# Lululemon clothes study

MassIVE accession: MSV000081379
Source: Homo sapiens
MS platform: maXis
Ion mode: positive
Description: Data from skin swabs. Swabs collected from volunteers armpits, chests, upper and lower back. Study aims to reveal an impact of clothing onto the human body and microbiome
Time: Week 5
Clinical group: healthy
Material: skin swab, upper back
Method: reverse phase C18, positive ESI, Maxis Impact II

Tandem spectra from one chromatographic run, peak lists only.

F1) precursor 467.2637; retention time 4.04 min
(121.0449, 28%)
(223.0785, 30%)
(251.1229, 59%)
(261.0254, 28%)
(293.1417, 28%)
(449.2594, 28%)
(465.2368, 39%)
(465.2715, 30%)
(465.2839, 61%)
(467.2667, 100%)

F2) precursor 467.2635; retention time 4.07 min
(233.1199, 41%)
(251.1216, 49%)
(252.1293, 68%)
(261.1287, 46%)
(414.7433, 43%)
(430.2402, 43%)
(431.2610, 41%)
(449.2597, 51%)
(465.2494, 100%)
(465.2859, 54%)

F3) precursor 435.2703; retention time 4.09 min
(127.0720, 16%)
(171.0390, 17%)
(177.0923, 14%)
(190.1184, 15%)
(297.1404, 19%)
(319.1565, 15%)
(389.1895, 15%)
(433.2194, 24%)
(433.2604, 35%)
(435.2736, 100%)

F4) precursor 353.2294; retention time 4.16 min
(91.0541, 22%)
(121.0675, 17%)
(198.0609, 18%)
(254.0648, 25%)
(305.1748, 20%)
(313.1372, 18%)
(337.2517, 18%)
(351.1575, 19%)
(351.2101, 27%)
(353.2300, 100%)

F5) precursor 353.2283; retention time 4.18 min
(197.0864, 13%)
(205.1435, 16%)
(207.1020, 13%)
(259.0917, 15%)
(259.1494, 16%)
(268.0797, 20%)
(293.1639, 18%)
(335.1641, 15%)
(351.2148, 20%)
(353.2290, 100%)

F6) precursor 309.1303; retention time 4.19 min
(163.0344, 18%)
(187.1148, 16%)
(222.0977, 15%)
(252.1888, 16%)
(265.1812, 30%)
(267.0569, 14%)
(270.1215, 14%)
(293.2184, 14%)
(297.1532, 18%)
(309.1316, 100%)

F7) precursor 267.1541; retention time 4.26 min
(141.0920, 17%)
(144.0907, 24%)
(161.1407, 18%)
(223.1261, 15%)
(227.0040, 13%)
(233.1418, 16%)
(242.0341, 14%)
(245.0581, 14%)
(249.1466, 19%)
(267.1567, 100%)

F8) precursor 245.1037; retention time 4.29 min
(107.0888, 21%)
(125.0795, 31%)
(135.0782, 22%)
(144.0764, 20%)
(181.1190, 19%)
(215.1137, 20%)
(217.1501, 33%)
(227.0639, 50%)
(230.0748, 20%)
(245.1049, 100%)

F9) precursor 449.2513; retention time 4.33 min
(143.1074, 22%)
(227.1271, 100%)
(234.1340, 22%)
(245.1404, 27%)
(301.0956, 29%)
(397.2271, 29%)
(415.2287, 87%)
(416.2406, 33%)
(447.2354, 41%)
(449.2478, 50%)

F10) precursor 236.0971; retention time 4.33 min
(125.0994, 73%)
(143.1074, 100%)
(153.0860, 70%)
(197.0502, 88%)
(205.0238, 76%)
(209.0871, 97%)
(226.8688, 76%)
(228.0612, 85%)
(233.1082, 100%)
(236.0979, 91%)

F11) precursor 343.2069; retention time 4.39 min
(123.0279, 27%)
(141.0875, 25%)
(150.1316, 25%)
(172.0953, 35%)
(215.0588, 23%)
(285.9771, 25%)
(297.1162, 29%)
(298.0850, 25%)
(315.1070, 29%)
(343.2094, 100%)

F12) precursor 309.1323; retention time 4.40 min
(99.0538, 20%)
(109.0640, 25%)
(119.0493, 22%)
(183.1080, 23%)
(198.0891, 20%)
(202.1062, 19%)
(271.1411, 18%)
(290.2124, 20%)
(293.2078, 35%)
(309.1326, 100%)

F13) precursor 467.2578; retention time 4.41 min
(123.0456, 49%)
(188.1163, 46%)
(200.9979, 100%)
(223.0966, 54%)
(239.1340, 51%)
(263.0438, 59%)
(289.0872, 54%)
(367.7131, 48%)
(438.2161, 58%)
(465.2440, 87%)

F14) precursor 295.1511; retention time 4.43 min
(107.0491, 42%)
(135.0458, 31%)
(181.0842, 23%)
(206.1090, 39%)
(207.0536, 29%)
(218.1036, 29%)
(245.0925, 34%)
(246.0724, 23%)
(249.0648, 23%)
(295.1523, 100%)

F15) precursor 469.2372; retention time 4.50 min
(99.0478, 23%)
(167.0720, 19%)
(203.1408, 20%)
(211.0889, 33%)
(211.1341, 24%)
(245.1460, 19%)
(251.2130, 23%)
(367.1976, 26%)
(409.9067, 19%)
(469.2426, 100%)

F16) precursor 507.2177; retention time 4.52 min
(263.1328, 10%)
(265.1054, 100%)
(266.0783, 4%)
(266.1091, 20%)
(267.1084, 5%)
(267.1508, 8%)
(292.1420, 4%)
(400.9921, 5%)
(498.1443, 5%)
(505.2798, 5%)

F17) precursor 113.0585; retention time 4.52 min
(94.9758, 14%)
(113.0596, 100%)

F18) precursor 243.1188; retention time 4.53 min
(95.0865, 14%)
(113.0588, 100%)
(113.0771, 18%)
(114.0485, 18%)
(114.0642, 12%)
(125.0994, 13%)
(148.0644, 15%)
(179.1010, 15%)
(185.1234, 15%)
(201.0822, 12%)

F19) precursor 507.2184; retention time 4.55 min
(121.1003, 11%)
(231.1393, 11%)
(265.1060, 100%)
(266.1146, 11%)
(321.1734, 10%)
(391.1752, 11%)
(409.1970, 11%)
(472.3132, 10%)
(497.9135, 10%)
(505.3035, 18%)

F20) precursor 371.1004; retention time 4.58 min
(113.0571, 14%)
(124.9903, 11%)
(179.0232, 11%)
(213.0407, 12%)
(231.0567, 18%)
(257.0699, 12%)
(260.0608, 11%)
(275.0792, 15%)
(369.1291, 10%)
(371.1010, 100%)

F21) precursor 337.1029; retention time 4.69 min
(107.0846, 14%)
(202.1283, 14%)
(211.0990, 12%)
(225.0905, 14%)
(257.0763, 19%)
(295.9392, 17%)
(335.1567, 12%)
(335.1885, 16%)
(335.2176, 43%)
(337.1045, 100%)

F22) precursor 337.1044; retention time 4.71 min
(172.0952, 19%)
(178.0554, 19%)
(178.1165, 22%)
(180.9931, 18%)
(245.8757, 17%)
(256.1802, 18%)
(261.0674, 18%)
(335.1866, 18%)
(335.2202, 46%)
(337.1018, 100%)

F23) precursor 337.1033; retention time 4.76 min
(141.1344, 16%)
(173.1571, 15%)
(174.1307, 19%)
(217.0399, 20%)
(230.8695, 17%)
(248.1977, 16%)
(273.1838, 17%)
(275.0929, 17%)
(290.0894, 17%)
(337.1048, 100%)

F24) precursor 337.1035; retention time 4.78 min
(159.1170, 10%)
(179.0158, 10%)
(179.1384, 11%)
(193.1283, 10%)
(227.0578, 10%)
(239.0165, 11%)
(296.2478, 11%)
(335.1870, 21%)
(335.2149, 26%)
(337.1059, 100%)

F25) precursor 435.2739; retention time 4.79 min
(113.0617, 36%)
(122.0489, 34%)
(229.1361, 29%)
(245.1390, 37%)
(269.1374, 26%)
(367.9950, 27%)
(392.9337, 29%)
(420.5092, 32%)
(433.2548, 62%)
(435.2722, 100%)

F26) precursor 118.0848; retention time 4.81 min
(100.0232, 33%)
(118.0863, 100%)

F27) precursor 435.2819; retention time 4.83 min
(139.0500, 17%)
(211.1079, 16%)
(277.1815, 18%)
(308.3488, 16%)
(343.0363, 17%)
(372.8322, 19%)
(395.1635, 17%)
(427.8223, 17%)
(433.2606, 20%)
(435.2849, 100%)

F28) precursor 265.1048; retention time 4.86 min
(84.9608, 23%)
(123.0806, 17%)
(165.0699, 21%)
(184.0503, 23%)
(229.1059, 20%)
(233.0656, 20%)
(234.1370, 22%)
(245.9940, 18%)
(262.1460, 19%)
(265.1043, 100%)

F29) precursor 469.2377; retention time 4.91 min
(205.1239, 19%)
(223.1321, 28%)
(248.9486, 19%)
(289.1343, 20%)
(359.2651, 21%)
(394.1272, 22%)
(413.1830, 19%)
(432.2165, 19%)
(467.2597, 27%)
(469.2415, 100%)

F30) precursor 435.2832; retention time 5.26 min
(139.0519, 16%)
(233.1510, 16%)
(245.1142, 19%)
(282.1537, 16%)
(351.1504, 18%)
(417.2750, 69%)
(423.8484, 20%)
(433.2531, 23%)
(433.6832, 17%)
(435.2839, 100%)

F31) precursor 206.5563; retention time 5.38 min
(105.0321, 100%)
(106.0372, 21%)
(160.9907, 26%)
(161.9975, 29%)
(177.8556, 12%)
(178.9989, 15%)
(186.0401, 13%)
(195.0477, 58%)
(197.0126, 35%)
(197.1338, 12%)

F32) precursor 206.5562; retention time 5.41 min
(104.8827, 22%)
(105.0326, 100%)
(146.9710, 14%)
(160.9409, 17%)
(160.9931, 19%)
(195.0516, 51%)
(197.0115, 25%)
(200.9861, 28%)
(201.0064, 13%)
(204.0516, 16%)

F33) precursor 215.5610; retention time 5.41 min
(105.0334, 100%)
(106.0426, 14%)
(106.0690, 16%)
(128.9599, 10%)
(178.9985, 12%)
(195.0490, 18%)
(197.0081, 14%)
(198.0198, 12%)
(199.0091, 13%)
(204.0537, 14%)

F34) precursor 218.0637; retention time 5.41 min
(105.0325, 100%)
(160.9901, 27%)
(179.0056, 17%)
(195.0473, 12%)
(197.0119, 36%)
(204.0505, 11%)
(207.0533, 8%)
(211.8375, 10%)
(215.0213, 56%)
(216.0286, 12%)

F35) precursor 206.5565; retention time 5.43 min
(95.0904, 10%)
(105.0338, 100%)
(105.0583, 10%)
(106.0390, 17%)
(160.9914, 37%)
(174.0922, 13%)
(195.0518, 33%)
(197.0085, 34%)
(198.0144, 17%)
(204.0527, 14%)

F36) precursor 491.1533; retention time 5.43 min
(149.0606, 22%)
(157.0938, 21%)
(160.9915, 32%)
(273.1052, 19%)
(334.0973, 100%)
(335.0966, 24%)
(345.0790, 18%)
(475.0963, 26%)
(475.1232, 20%)
(489.3079, 23%)

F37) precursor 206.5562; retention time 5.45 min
(105.0327, 100%)
(106.0404, 28%)
(149.0061, 26%)
(160.9902, 22%)
(161.0092, 20%)
(163.0015, 18%)
(170.9995, 22%)
(186.0405, 22%)
(197.0056, 31%)
(198.0159, 19%)

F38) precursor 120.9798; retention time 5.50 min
(84.9593, 100%)
(90.5265, 18%)

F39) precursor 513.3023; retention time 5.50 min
(192.0917, 36%)
(193.0396, 29%)
(275.1293, 32%)
(408.2866, 27%)
(467.2649, 45%)
(468.2598, 44%)
(470.7256, 29%)
(511.2823, 34%)
(511.3211, 36%)
(513.2990, 100%)

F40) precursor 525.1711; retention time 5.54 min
(205.1206, 13%)
(207.1850, 10%)
(263.1463, 10%)
(266.0488, 8%)
(298.1082, 18%)
(334.1096, 8%)
(383.1458, 10%)
(471.0798, 9%)
(523.3206, 9%)
(525.1724, 100%)

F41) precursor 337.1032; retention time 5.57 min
(93.0813, 8%)
(177.1048, 8%)
(218.0766, 7%)
(219.0599, 8%)
(287.8853, 13%)
(301.2382, 7%)
(319.2840, 8%)
(330.1860, 9%)
(335.2181, 19%)
(337.1057, 100%)

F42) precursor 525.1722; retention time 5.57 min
(125.0947, 21%)
(205.1033, 28%)
(284.1738, 19%)
(288.1320, 21%)
(290.1469, 21%)
(350.0607, 22%)
(372.1357, 20%)
(449.6735, 21%)
(523.3741, 24%)
(525.1755, 100%)

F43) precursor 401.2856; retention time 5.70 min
(113.0978, 14%)
(125.0950, 15%)
(186.0948, 14%)
(189.0376, 14%)
(289.0935, 14%)
(293.2358, 14%)
(324.1855, 17%)
(327.8856, 14%)
(397.3437, 14%)
(401.2889, 100%)

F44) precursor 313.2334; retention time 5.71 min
(106.0384, 22%)
(148.8483, 22%)
(211.1688, 20%)
(238.1432, 15%)
(250.8848, 25%)
(261.2218, 16%)
(268.1389, 20%)
(294.2122, 18%)
(295.2002, 17%)
(313.2325, 100%)

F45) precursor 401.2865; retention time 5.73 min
(207.1310, 23%)
(239.0630, 23%)
(249.0932, 27%)
(305.1680, 22%)
(313.7966, 22%)
(379.6774, 25%)
(399.0529, 23%)
(399.2120, 34%)
(399.7175, 22%)
(401.2859, 100%)

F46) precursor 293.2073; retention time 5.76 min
(133.0996, 15%)
(139.0768, 16%)
(147.1113, 16%)
(177.0443, 19%)
(265.1600, 16%)
(265.2151, 15%)
(271.0984, 16%)
(275.1970, 18%)
(275.8966, 18%)
(293.2072, 100%)

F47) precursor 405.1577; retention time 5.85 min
(142.1016, 23%)
(224.9772, 26%)
(228.9917, 25%)
(240.9831, 25%)
(258.9960, 23%)
(303.1812, 26%)
(313.1724, 23%)
(328.3764, 28%)
(351.1243, 26%)
(405.1620, 100%)

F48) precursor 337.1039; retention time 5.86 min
(151.0771, 22%)
(215.1752, 14%)
(223.0932, 15%)
(251.1748, 16%)
(294.2153, 16%)
(309.8086, 20%)
(318.1931, 15%)
(321.2519, 17%)
(335.2139, 15%)
(337.1049, 100%)

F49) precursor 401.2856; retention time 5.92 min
(173.0946, 10%)
(217.1254, 9%)
(248.1574, 9%)
(279.2344, 11%)
(294.0994, 10%)
(360.0053, 12%)
(367.1135, 8%)
(368.1788, 10%)
(399.1006, 11%)
(401.2858, 100%)

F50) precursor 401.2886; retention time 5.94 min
(123.0873, 8%)
(215.1255, 7%)
(249.1337, 9%)
(304.9276, 9%)
(348.1636, 11%)
(369.1687, 9%)
(371.2302, 8%)
(373.0281, 9%)
(399.3109, 7%)
(401.2881, 100%)

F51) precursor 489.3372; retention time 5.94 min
(121.1003, 24%)
(221.0810, 25%)
(234.0944, 44%)
(241.1611, 29%)
(297.0606, 28%)
(303.2225, 26%)
(359.0457, 31%)
(397.1570, 35%)
(487.3037, 29%)
(489.3398, 100%)

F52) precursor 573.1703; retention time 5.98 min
(291.1969, 6%)
(314.2801, 7%)
(348.1306, 8%)
(359.8655, 6%)
(381.0912, 6%)
(381.8497, 6%)
(424.2178, 7%)
(503.8192, 6%)
(543.1199, 6%)
(573.1711, 100%)

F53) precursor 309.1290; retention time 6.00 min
(145.0151, 9%)
(184.0767, 17%)
(187.1452, 16%)
(206.0463, 15%)
(231.1911, 15%)
(250.1915, 11%)
(272.8786, 14%)
(273.1846, 17%)
(307.2285, 17%)
(309.1308, 100%)

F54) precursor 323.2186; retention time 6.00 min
(121.0983, 17%)
(127.0742, 19%)
(163.1111, 14%)
(165.1624, 17%)
(177.1611, 18%)
(215.1727, 14%)
(275.2060, 15%)
(283.1552, 14%)
(283.9030, 18%)
(323.2220, 100%)

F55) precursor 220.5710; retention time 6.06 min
(105.0325, 100%)
(160.9901, 18%)
(166.9818, 12%)
(178.9999, 21%)
(193.0509, 12%)
(200.0642, 13%)
(204.1125, 12%)
(211.0211, 13%)
(211.2150, 13%)
(215.0183, 21%)

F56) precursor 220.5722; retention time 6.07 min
(105.0329, 100%)
(158.1012, 12%)
(164.9855, 16%)
(179.0014, 21%)
(192.0639, 13%)
(197.0124, 33%)
(198.0130, 17%)
(209.0646, 18%)
(215.0207, 37%)
(218.0621, 17%)

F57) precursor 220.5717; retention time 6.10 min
(105.0340, 100%)
(129.9842, 21%)
(156.9316, 15%)
(179.0018, 29%)
(196.9748, 18%)
(197.0137, 26%)
(197.0978, 19%)
(209.0786, 16%)
(209.1506, 14%)
(215.0206, 40%)

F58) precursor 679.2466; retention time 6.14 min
(135.0827, 15%)
(198.1560, 17%)
(319.1920, 17%)
(335.1866, 19%)
(337.1038, 48%)
(365.0908, 18%)
(365.1373, 100%)
(366.1418, 20%)
(660.4206, 16%)
(677.3861, 25%)

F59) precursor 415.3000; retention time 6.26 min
(81.0709, 13%)
(127.1078, 14%)
(142.0447, 17%)
(215.1229, 15%)
(273.1515, 13%)
(297.2293, 13%)
(324.0747, 20%)
(325.0470, 13%)
(342.8523, 14%)
(415.3010, 100%)

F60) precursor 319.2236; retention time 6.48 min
(137.8651, 21%)
(167.1695, 17%)
(230.8908, 21%)
(230.9272, 13%)
(265.0624, 15%)
(270.9208, 28%)
(281.2075, 17%)
(290.8906, 15%)
(296.7483, 13%)
(319.2207, 100%)

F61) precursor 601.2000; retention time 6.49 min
(95.0864, 20%)
(123.1204, 20%)
(195.0981, 21%)
(266.0912, 18%)
(298.1909, 20%)
(321.2303, 20%)
(381.0923, 33%)
(381.1256, 20%)
(587.4135, 18%)
(601.2012, 100%)

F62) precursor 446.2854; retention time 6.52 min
(109.0930, 25%)
(177.1635, 24%)
(231.0998, 24%)
(325.1507, 27%)
(381.7014, 29%)
(385.1877, 24%)
(399.2554, 24%)
(420.2358, 24%)
(435.8049, 36%)
(446.2855, 100%)

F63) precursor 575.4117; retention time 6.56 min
(182.1065, 10%)
(231.1270, 13%)
(250.0965, 12%)
(254.0709, 12%)
(307.2759, 11%)
(336.3121, 10%)
(401.1755, 16%)
(569.3582, 11%)
(573.3419, 10%)
(575.4129, 100%)

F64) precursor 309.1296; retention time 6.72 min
(171.1348, 10%)
(237.0898, 10%)
(237.2124, 8%)
(251.1840, 7%)
(256.8782, 10%)
(277.8778, 13%)
(286.8593, 9%)
(293.9349, 10%)
(307.2250, 16%)
(309.1302, 100%)

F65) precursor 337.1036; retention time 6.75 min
(195.1341, 15%)
(266.9557, 15%)
(274.8748, 7%)
(277.2108, 15%)
(304.0341, 12%)
(309.1670, 10%)
(318.8643, 14%)
(321.3227, 19%)
(337.1056, 100%)

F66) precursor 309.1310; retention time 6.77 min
(161.1355, 17%)
(172.0271, 12%)
(195.1400, 16%)
(217.0313, 14%)
(245.2139, 14%)
(259.8586, 16%)
(265.2182, 17%)
(276.9460, 21%)
(307.1922, 16%)
(309.1311, 100%)

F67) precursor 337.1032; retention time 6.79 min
(198.8212, 3%)
(234.9395, 10%)
(282.1070, 7%)
(313.1478, 6%)
(315.1385, 7%)
(321.1879, 8%)
(324.1068, 11%)
(337.1023, 100%)

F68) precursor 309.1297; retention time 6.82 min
(106.9487, 13%)
(179.1438, 13%)
(205.0581, 16%)
(264.9167, 9%)
(274.9149, 15%)
(290.8807, 12%)
(301.1697, 17%)
(307.1539, 15%)
(307.2167, 12%)
(309.1312, 100%)

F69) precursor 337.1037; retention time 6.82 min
(95.9975, 16%)
(111.1115, 16%)
(227.0489, 24%)
(250.8657, 19%)
(291.1627, 18%)
(300.1545, 17%)
(309.1780, 18%)
(315.1560, 18%)
(334.3249, 21%)
(337.1078, 100%)

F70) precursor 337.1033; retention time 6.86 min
(203.0156, 23%)
(217.0383, 25%)
(297.1843, 27%)
(299.1271, 19%)
(315.1398, 25%)
(315.1948, 24%)
(316.1254, 19%)
(332.3868, 25%)
(335.1811, 20%)
(337.1062, 100%)

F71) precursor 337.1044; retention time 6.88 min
(151.1431, 15%)
(217.0275, 17%)
(227.0607, 15%)
(243.0356, 18%)
(280.1332, 18%)
(295.1244, 15%)
(297.1721, 17%)
(315.1440, 19%)
(315.1734, 16%)
(337.1011, 100%)

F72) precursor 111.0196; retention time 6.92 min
(90.9267, 53%)
(98.9584, 100%)
(109.0141, 73%)

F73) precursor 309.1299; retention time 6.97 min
(213.1705, 14%)
(244.0525, 25%)
(251.1879, 25%)
(258.8424, 15%)
(286.1892, 25%)
(293.2021, 23%)
(303.1780, 13%)
(307.1613, 16%)
(307.1927, 14%)
(309.1305, 100%)

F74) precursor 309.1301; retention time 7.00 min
(170.9921, 12%)
(184.1768, 22%)
(267.1553, 11%)
(273.8599, 16%)
(289.1381, 20%)
(293.1682, 14%)
(303.1852, 8%)
(307.1441, 8%)
(309.1306, 100%)

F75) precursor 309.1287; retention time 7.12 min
(189.1306, 21%)
(223.0991, 25%)
(227.0547, 21%)
(231.8632, 17%)
(307.3561, 13%)
(309.1292, 100%)

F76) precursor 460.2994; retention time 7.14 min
(133.0862, 21%)
(177.1038, 20%)
(237.1114, 21%)
(333.1824, 28%)
(351.1875, 20%)
(449.7924, 28%)
(457.2962, 20%)
(457.3503, 29%)
(457.8061, 20%)
(460.2980, 100%)

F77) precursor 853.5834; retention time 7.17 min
(184.8879, 3%)
(271.1506, 4%)
(337.1055, 3%)
(451.9515, 3%)
(572.9283, 3%)
(573.7676, 3%)
(592.3041, 4%)
(807.9910, 3%)
(851.5690, 4%)
(853.5864, 100%)

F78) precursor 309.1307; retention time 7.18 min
(99.0774, 15%)
(109.0993, 17%)
(161.0573, 15%)
(177.0841, 17%)
(179.0683, 17%)
(231.0848, 13%)
(279.2344, 10%)
(307.2239, 17%)
(307.2623, 19%)
(309.1331, 100%)

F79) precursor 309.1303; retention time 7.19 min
(92.9297, 7%)
(201.8568, 10%)
(203.0242, 11%)
(235.0828, 4%)
(245.0986, 4%)
(249.1715, 9%)
(252.1384, 4%)
(287.1633, 6%)
(307.1504, 9%)
(309.1305, 100%)

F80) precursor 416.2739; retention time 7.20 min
(81.0690, 64%)
(89.0603, 81%)
(237.2189, 69%)
(259.0952, 67%)
(376.2430, 100%)
(396.7881, 71%)
(398.9690, 71%)
(413.7658, 71%)
(414.3223, 69%)
(416.2693, 67%)

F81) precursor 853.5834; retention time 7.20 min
(97.0285, 21%)
(152.0799, 30%)
(171.1063, 25%)
(194.0482, 20%)
(311.1889, 27%)
(428.2219, 20%)
(509.1610, 21%)
(591.0250, 20%)
(842.0388, 21%)
(853.5851, 100%)

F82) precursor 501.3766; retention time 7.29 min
(149.1325, 2%)
(183.1399, 2%)
(217.0782, 2%)
(319.1564, 2%)
(344.7978, 2%)
(370.1796, 3%)
(399.3309, 2%)
(414.2195, 2%)
(475.0262, 2%)
(501.3777, 100%)

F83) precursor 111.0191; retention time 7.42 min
(92.9414, 71%)
(97.0071, 82%)
(98.0001, 100%)

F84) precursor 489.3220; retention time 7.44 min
(177.1160, 19%)
(283.1785, 24%)
(289.0058, 22%)
(333.1320, 19%)
(360.7729, 19%)
(438.8001, 19%)
(486.3130, 22%)
(487.3436, 51%)
(487.8203, 23%)
(489.3208, 100%)

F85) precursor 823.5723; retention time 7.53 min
(183.1023, 23%)
(235.1378, 17%)
(251.2412, 21%)
(327.0280, 14%)
(523.3827, 14%)
(690.4637, 15%)
(716.0497, 14%)
(787.3705, 14%)
(803.5801, 16%)
(823.5787, 100%)

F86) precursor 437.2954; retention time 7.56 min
(115.1216, 21%)
(117.0927, 16%)
(121.1001, 15%)
(231.1933, 13%)
(262.1555, 24%)
(290.2352, 13%)
(359.1397, 15%)
(408.8378, 15%)
(435.7876, 19%)
(437.2972, 100%)

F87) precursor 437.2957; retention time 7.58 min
(81.0312, 12%)
(89.0544, 13%)
(115.1077, 12%)
(142.8761, 12%)
(173.1516, 9%)
(231.1901, 14%)
(339.2835, 9%)
(369.2469, 9%)
(428.3238, 9%)
(437.2960, 100%)

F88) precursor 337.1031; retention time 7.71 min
(263.1273, 37%)
(293.0688, 42%)
(301.0938, 51%)
(319.0854, 28%)
(337.1035, 100%)

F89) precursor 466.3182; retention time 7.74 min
(115.1107, 19%)
(116.1143, 7%)
(117.0928, 9%)
(173.1575, 12%)
(197.1116, 8%)
(442.3978, 9%)
(449.3826, 6%)
(464.1853, 8%)
(464.3067, 9%)
(466.3189, 100%)

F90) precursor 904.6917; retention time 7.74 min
(115.1117, 31%)
(117.0879, 48%)
(173.1508, 26%)
(231.1965, 18%)
(329.1920, 19%)
(675.4795, 19%)
(727.8580, 21%)
(734.7136, 17%)
(888.6676, 17%)
(904.6909, 100%)

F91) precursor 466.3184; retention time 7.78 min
(115.0897, 8%)
(115.1103, 18%)
(159.1372, 8%)
(173.1348, 7%)
(173.1530, 11%)
(173.1810, 8%)
(215.1490, 7%)
(272.1944, 8%)
(464.3361, 8%)
(466.3209, 100%)

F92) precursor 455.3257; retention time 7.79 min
(81.0350, 33%)
(101.0984, 31%)
(115.1128, 64%)
(117.0916, 100%)
(173.1504, 75%)
(175.1326, 51%)
(214.1541, 37%)
(231.2301, 30%)
(249.2062, 30%)
(369.2609, 43%)

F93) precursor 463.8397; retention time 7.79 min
(81.0294, 43%)
(115.1035, 55%)
(173.1572, 100%)
(175.1389, 39%)
(176.0731, 41%)
(233.1648, 42%)
(243.1725, 45%)
(247.2045, 42%)
(347.1650, 45%)
(389.2437, 46%)

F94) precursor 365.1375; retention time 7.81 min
(80.9365, 14%)
(107.9666, 23%)
(150.0267, 14%)
(173.1497, 19%)
(188.9914, 12%)
(236.9402, 11%)
(239.1247, 14%)
(353.8429, 17%)
(363.1182, 14%)
(365.1376, 100%)

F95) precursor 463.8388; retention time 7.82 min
(115.1140, 89%)
(173.1366, 72%)
(173.1543, 67%)
(217.1931, 100%)
(225.1059, 61%)
(256.1676, 81%)
(269.1771, 64%)
(314.2133, 89%)
(331.1722, 83%)
(383.3106, 64%)

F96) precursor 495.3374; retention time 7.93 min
(97.1032, 5%)
(101.0957, 5%)
(117.0912, 5%)
(173.1534, 13%)
(174.1589, 10%)
(203.1095, 5%)
(243.1820, 5%)
(445.3104, 7%)
(487.3171, 6%)
(495.3418, 100%)

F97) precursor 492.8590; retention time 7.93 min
(81.0303, 24%)
(115.1110, 100%)
(117.0938, 40%)
(173.1529, 55%)
(197.1123, 24%)
(225.0819, 26%)
(231.1939, 33%)
(427.2997, 28%)
(447.2865, 37%)
(485.3429, 40%)

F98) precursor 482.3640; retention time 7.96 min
(81.0320, 25%)
(115.0754, 30%)
(115.1120, 100%)
(117.0894, 64%)
(173.1528, 86%)
(174.1591, 21%)
(175.1331, 42%)
(231.1932, 34%)
(291.2191, 22%)
(429.2927, 31%)

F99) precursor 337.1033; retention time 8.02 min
(170.9498, 10%)
(179.1515, 11%)
(272.8284, 11%)
(285.7068, 8%)
(289.0965, 10%)
(335.1624, 10%)
(335.1916, 19%)
(337.1039, 100%)

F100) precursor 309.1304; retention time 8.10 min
(107.0827, 11%)
(118.0929, 11%)
(161.0650, 12%)
(173.1575, 15%)
(261.0481, 13%)
(280.9175, 9%)
(291.1731, 12%)
(295.1591, 10%)
(303.8544, 18%)
(309.1321, 100%)
